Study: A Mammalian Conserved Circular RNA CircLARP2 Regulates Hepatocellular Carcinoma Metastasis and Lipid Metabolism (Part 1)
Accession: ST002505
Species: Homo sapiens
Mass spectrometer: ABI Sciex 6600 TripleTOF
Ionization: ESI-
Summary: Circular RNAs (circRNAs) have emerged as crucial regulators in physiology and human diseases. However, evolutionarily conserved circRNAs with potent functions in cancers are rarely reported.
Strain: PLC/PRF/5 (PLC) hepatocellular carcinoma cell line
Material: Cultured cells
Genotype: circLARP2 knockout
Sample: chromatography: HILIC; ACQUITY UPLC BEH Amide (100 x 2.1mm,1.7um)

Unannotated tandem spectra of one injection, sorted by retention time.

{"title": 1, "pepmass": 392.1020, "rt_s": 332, "msms": {"88.040": 100, "170.042": 9, "199.071": 36}}

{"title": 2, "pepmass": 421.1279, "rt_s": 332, "msms": {"88.040": 100, "199.069": 92}}

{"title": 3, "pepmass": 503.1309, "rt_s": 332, "msms": {"88.040": 21, "170.042": 9, "199.071": 100}}

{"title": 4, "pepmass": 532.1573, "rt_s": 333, "msms": {"88.040": 11, "199.069": 100}}

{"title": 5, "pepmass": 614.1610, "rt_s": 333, "msms": {"88.041": 5, "170.040": 11, "199.069": 100, "281.073": 5, "310.095": 13, "392.095": 4, "421.124": 5}}

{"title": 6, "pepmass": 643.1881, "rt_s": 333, "msms": {"88.041": 5, "199.069": 100, "310.098": 17, "421.124": 9}}

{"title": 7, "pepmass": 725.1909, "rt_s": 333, "msms": {"88.044": 5, "170.042": 8, "199.069": 100, "281.076": 8, "310.093": 32, "392.100": 22, "421.124": 35, "503.119": 10, "532.157": 10}}

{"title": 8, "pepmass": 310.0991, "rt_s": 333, "msms": {"88.041": 100, "199.067": 5}}

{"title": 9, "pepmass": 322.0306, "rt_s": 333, "msms": {"78.959": 19, "88.040": 65, "96.972": 6, "138.979": 8, "199.071": 8, "211.001": 100}}

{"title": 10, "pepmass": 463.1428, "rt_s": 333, "msms": {"88.041": 78, "113.027": 21, "130.052": 48, "161.043": 5, "199.071": 100, "241.008": 5, "241.082": 72}}

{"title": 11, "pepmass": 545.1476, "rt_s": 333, "msms": {"88.042": 31, "130.050": 20, "170.042": 17, "199.071": 90, "211.001": 3, "212.062": 7, "241.082": 100, "322.022": 5, "323.032": 9, "323.077": 3, "352.108": 3}}

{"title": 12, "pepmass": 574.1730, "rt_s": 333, "msms": {"88.040": 14, "130.055": 5, "199.067": 100, "241.082": 67, "310.102": 4, "352.105": 5}}

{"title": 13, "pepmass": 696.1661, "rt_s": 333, "msms": {"88.042": 5, "170.042": 16, "199.069": 100, "200.069": 3, "241.084": 22, "281.073": 18, "310.095": 18, "363.081": 4, "392.103": 19, "421.124": 17, "474.103": 3, "503.135": 6}}

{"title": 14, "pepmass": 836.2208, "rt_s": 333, "msms": {"88.041": 6, "170.040": 10, "199.067": 100, "241.080": 4, "281.068": 13, "310.100": 35, "392.100": 41, "421.132": 51, "474.103": 4, "503.135": 40, "532.157": 33, "614.145": 18, "643.198": 9, "725.151": 4, "725.178": 6, "754.209": 4}}

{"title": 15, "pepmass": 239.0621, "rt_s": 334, "msms": {"59.013": 28, "88.042": 100, "128.034": 4}}

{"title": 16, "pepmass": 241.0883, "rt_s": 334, "msms": {"88.040": 100, "128.036": 4, "130.050": 12}}

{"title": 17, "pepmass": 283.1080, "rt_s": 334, "msms": {"88.041": 100, "128.032": 5, "130.055": 13}}

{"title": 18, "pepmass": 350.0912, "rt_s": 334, "msms": {"88.040": 100, "128.036": 12, "130.048": 10, "130.058": 6, "199.077": 9}}

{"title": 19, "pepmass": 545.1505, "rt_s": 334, "msms": {"88.038": 34, "130.048": 13, "130.060": 19, "170.044": 23, "199.069": 100, "212.068": 6, "241.087": 62, "323.090": 3}}

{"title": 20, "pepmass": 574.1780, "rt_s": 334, "msms": {"88.041": 16, "130.058": 6, "199.067": 100, "200.071": 3, "241.087": 61, "310.102": 4, "352.115": 5}}

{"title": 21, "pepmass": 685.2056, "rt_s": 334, "msms": {"88.041": 5, "199.067": 100, "241.087": 41, "310.092": 9, "352.108": 14, "421.124": 8, "463.137": 9}}

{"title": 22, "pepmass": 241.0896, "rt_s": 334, "msms": {"88.040": 100, "130.050": 6}}

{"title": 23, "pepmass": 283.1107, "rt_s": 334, "msms": {"88.040": 100, "130.061": 6}}

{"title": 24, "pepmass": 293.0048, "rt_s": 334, "msms": {"78.960": 8, "88.042": 100, "96.970": 3, "112.053": 5, "130.060": 12, "138.983": 6, "210.999": 36}}

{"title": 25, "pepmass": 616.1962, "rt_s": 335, "msms": {"88.038": 9, "112.050": 5, "130.047": 5, "130.063": 23, "170.036": 3, "199.071": 67, "200.071": 5, "201.072": 3, "241.095": 100, "242.082": 3, "283.112": 27, "287.961": 3, "310.097": 5, "352.118": 8, "352.136": 6, "394.131": 5, "436.157": 14, "461.120": 3}}

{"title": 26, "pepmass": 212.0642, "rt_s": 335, "msms": {"78.959": 3, "88.041": 100, "112.050": 3, "130.052": 3}}

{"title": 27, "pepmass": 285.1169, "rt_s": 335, "msms": {"41.012": 4, "41.017": 6, "88.040": 100, "89.043": 38, "90.046": 71, "112.050": 8, "113.051": 4, "114.051": 4, "130.060": 6, "131.061": 4, "132.067": 8}}

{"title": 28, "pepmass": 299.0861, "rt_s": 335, "msms": {"88.040": 100, "112.050": 3, "130.063": 5, "135.026": 5}}

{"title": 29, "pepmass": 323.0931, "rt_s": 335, "msms": {"88.042": 100, "130.061": 25, "199.069": 4}}

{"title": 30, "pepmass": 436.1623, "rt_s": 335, "msms": {"88.040": 96, "112.049": 13, "130.060": 100, "152.043": 15, "199.071": 11, "223.079": 7, "241.089": 59, "263.074": 6, "265.102": 11, "283.112": 56}}

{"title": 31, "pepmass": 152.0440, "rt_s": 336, "msms": {"41.016": 100, "88.038": 19}}

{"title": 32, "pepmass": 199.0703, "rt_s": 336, "msms": {"88.041": 100}}

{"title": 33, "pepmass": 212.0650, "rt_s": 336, "msms": {"88.041": 100}}

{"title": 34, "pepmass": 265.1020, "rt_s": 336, "msms": {"59.012": 27, "67.031": 5, "67.998": 5, "81.049": 10, "82.028": 5, "88.042": 92, "93.049": 10, "109.038": 10, "110.028": 5, "110.069": 5, "112.050": 100, "127.052": 24, "132.053": 5, "136.053": 10, "137.028": 5, "139.051": 5, "147.066": 5, "154.059": 19}}

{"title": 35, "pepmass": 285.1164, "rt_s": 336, "msms": {"41.016": 5, "88.042": 100, "89.044": 58, "90.044": 68, "112.050": 12, "130.055": 7, "131.065": 5, "132.062": 10}}

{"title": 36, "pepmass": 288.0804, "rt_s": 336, "msms": {"59.012": 4, "75.010": 60, "88.038": 6, "89.025": 4, "117.019": 17, "135.031": 100}}

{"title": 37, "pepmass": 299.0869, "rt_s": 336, "msms": {"88.040": 100, "130.064": 5, "135.031": 13, "173.014": 4}}

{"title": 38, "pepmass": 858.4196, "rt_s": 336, "msms": {"88.042": 1, "130.061": 3, "241.095": 2, "265.101": 1, "283.112": 2, "784.376": 1, "814.397": 3, "828.399": 1, "858.416": 100}}

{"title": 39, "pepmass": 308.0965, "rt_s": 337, "msms": {"68.029": 4, "72.995": 4, "85.027": 4, "87.006": 6, "88.041": 100, "93.045": 6, "101.023": 4, "101.031": 6, "109.044": 28, "130.052": 8, "137.040": 8, "149.043": 13, "149.055": 4, "154.061": 4, "155.050": 66}}

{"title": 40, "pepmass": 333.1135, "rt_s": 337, "msms": {"59.010": 4, "78.985": 20, "88.041": 100, "89.022": 4, "93.037": 4, "93.046": 4, "107.047": 4, "109.037": 8, "112.052": 4, "130.048": 8, "130.061": 16, "141.016": 12, "155.043": 8, "155.051": 8, "163.039": 8, "180.035": 8, "180.063": 34, "202.052": 12}}

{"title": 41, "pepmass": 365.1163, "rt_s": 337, "msms": {"59.015": 3, "78.994": 3, "88.041": 100, "112.046": 3, "112.056": 7, "130.061": 53, "152.048": 7, "170.044": 5, "180.061": 3, "199.065": 5, "211.001": 3, "212.002": 3, "223.081": 3, "241.078": 7, "283.114": 3}}

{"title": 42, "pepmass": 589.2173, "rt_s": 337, "msms": {"88.044": 16, "112.053": 5, "130.061": 26, "152.044": 5, "199.073": 7, "223.083": 3, "241.093": 30, "265.111": 7, "283.112": 100, "284.113": 7}}

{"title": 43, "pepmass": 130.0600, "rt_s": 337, "msms": {"41.017": 100, "88.041": 97}}

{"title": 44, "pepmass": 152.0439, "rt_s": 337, "msms": {"41.017": 66, "88.037": 100, "128.031": 10}}

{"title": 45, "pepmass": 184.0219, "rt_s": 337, "msms": {"72.994": 4, "88.041": 100}}

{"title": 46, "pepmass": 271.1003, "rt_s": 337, "msms": {"59.011": 6, "71.010": 6, "72.015": 6, "73.025": 6, "74.023": 32, "88.042": 100, "89.022": 19, "89.043": 13, "90.027": 6, "118.048": 43, "128.032": 6, "130.052": 6, "145.098": 6, "152.043": 6, "187.105": 6}}

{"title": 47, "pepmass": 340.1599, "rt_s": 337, "msms": {"88.038": 100, "89.019": 4, "105.017": 7, "112.049": 7, "118.059": 7, "130.045": 4, "130.058": 11, "130.063": 11, "131.045": 7, "145.054": 4, "145.095": 14, "149.046": 7, "152.045": 4, "175.064": 7, "187.109": 53, "209.087": 7}}

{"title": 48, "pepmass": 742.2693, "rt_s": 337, "msms": {"88.042": 7, "130.066": 25, "152.041": 4, "199.073": 4, "212.060": 4, "212.074": 4, "241.089": 11, "265.095": 4, "283.112": 100, "284.115": 7, "284.127": 4, "385.925": 4, "394.151": 4, "436.160": 52, "436.196": 4, "437.179": 7, "680.214": 4, "698.379": 11}}

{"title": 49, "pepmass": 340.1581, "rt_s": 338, "msms": {"88.042": 100, "89.026": 10, "101.027": 3, "118.048": 3, "130.064": 13, "131.047": 3, "141.101": 3, "145.063": 3, "145.102": 13, "149.045": 3, "152.038": 3, "175.064": 3, "187.113": 60, "188.014": 3, "209.089": 10, "217.102": 3, "232.923": 10}}

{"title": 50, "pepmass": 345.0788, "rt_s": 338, "msms": {"41.014": 36, "59.010": 36, "88.038": 80, "88.046": 36, "89.022": 12, "99.011": 12, "105.020": 75, "117.013": 12, "118.050": 12, "130.048": 12, "130.058": 12, "141.019": 36, "143.039": 12, "152.043": 100, "186.038": 24, "187.109": 60, "192.046": 36, "209.085": 24}}

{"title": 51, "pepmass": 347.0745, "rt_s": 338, "msms": {"71.008": 33, "85.029": 33, "88.044": 67, "113.027": 67, "113.030": 33, "152.043": 100, "172.010": 33, "192.029": 33, "192.048": 33, "262.047": 33, "283.044": 67}}

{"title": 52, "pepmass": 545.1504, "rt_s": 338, "msms": {"88.040": 13, "130.060": 27, "152.043": 7, "170.040": 27, "184.071": 7, "199.067": 100, "212.066": 13, "217.003": 7, "223.085": 7, "241.014": 7, "241.089": 52, "283.098": 7, "283.124": 13, "485.277": 7, "501.252": 7}}

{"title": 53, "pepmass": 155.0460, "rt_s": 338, "msms": {"40.025": 5, "44.999": 5, "59.018": 100, "66.038": 14, "67.033": 5, "72.998": 14, "73.031": 5, "74.002": 5, "76.969": 9, "79.030": 5, "81.045": 19, "93.048": 41, "109.043": 19, "136.940": 5, "137.033": 5}}

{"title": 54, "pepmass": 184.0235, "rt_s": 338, "msms": {"72.993": 10, "88.040": 100}}

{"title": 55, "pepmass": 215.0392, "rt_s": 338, "msms": {"61.987": 100, "88.044": 29}}

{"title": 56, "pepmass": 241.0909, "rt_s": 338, "msms": {"88.041": 100, "130.050": 6}}

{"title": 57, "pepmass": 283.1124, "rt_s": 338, "msms": {"88.040": 100, "112.050": 3, "130.061": 6}}

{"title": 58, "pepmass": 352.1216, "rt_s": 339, "msms": {"88.041": 100, "112.050": 5, "130.061": 20, "199.065": 5}}

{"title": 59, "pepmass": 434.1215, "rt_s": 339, "msms": {"72.995": 20, "88.038": 100, "90.047": 7, "116.043": 7, "130.052": 13, "130.061": 71, "170.042": 26, "199.073": 46, "199.087": 7, "212.056": 7, "213.127": 13, "241.010": 7, "241.084": 26, "263.076": 7, "281.092": 7, "434.123": 7}}

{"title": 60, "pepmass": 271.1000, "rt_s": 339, "msms": {"74.025": 51, "88.042": 100, "89.027": 14, "101.026": 4, "116.045": 4, "118.048": 31, "130.055": 8, "181.075": 4}}
